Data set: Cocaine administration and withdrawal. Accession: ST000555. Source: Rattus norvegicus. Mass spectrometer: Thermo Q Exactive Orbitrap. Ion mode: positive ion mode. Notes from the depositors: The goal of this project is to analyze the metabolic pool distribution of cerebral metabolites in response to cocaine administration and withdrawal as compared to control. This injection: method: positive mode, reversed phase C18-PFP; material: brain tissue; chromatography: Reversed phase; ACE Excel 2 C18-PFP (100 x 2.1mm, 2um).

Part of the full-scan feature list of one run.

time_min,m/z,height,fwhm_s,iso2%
1.88,411.9,3.1e4,3,-
1.88,309.5,3.0e4,9,-
1.88,485.4,2.9e4,2,-
1.89,310.0,9.8e4,2,-
1.89,279.2,5.9e4,10,-
1.89,415.3,4.7e4,3,-
1.89,713.7,4.1e4,2,-
1.89,297.0,3.6e4,2,-
1.89,429.4,2.8e4,2,-
1.89,518.9,2.7e4,3,-
1.89,521.1,2.6e4,3,-
1.90,311.1,7.5e4,2,-
1.90,299.2,4.8e4,2,-
1.90,226.0,4.6e4,2,-
1.90,526.0,4.4e4,2,-
1.90,440.7,4.2e4,3,-
1.90,333.9,2.8e4,2,-
1.91,225.1,7.3e4,2,-
1.91,409.8,4.4e4,2,-
1.91,246.2,4.3e4,2,-
1.91,389.1,2.8e4,4,-
1.91,300.2,2.6e4,4,-
1.91,847.8,2.5e4,2,-
1.91,526.9,2.5e4,3,-
1.91,682.0,6.9e4,2,-
1.91,354.2,2.9e4,5,-
1.91,245.1,2.6e4,2,-
1.91,493.7,2.5e4,4,-
1.92,404.2,6.5e4,4,-
1.92,628.6,4.0e4,3,-
1.92,405.2,3.7e4,5,-
1.92,269.2,3.4e4,1,-
1.92,260.1,3.1e4,2,-
1.92,303.2,3.0e4,2,-
1.93,384.2,3.0e4,3,-
1.93,301.3,2.7e4,3,-
1.93,359.2,2.6e4,1,-
1.93,352.1,8.0e4,7,-
1.93,471.8,2.9e4,2,-
1.94,418.2,1.1e5,2,22
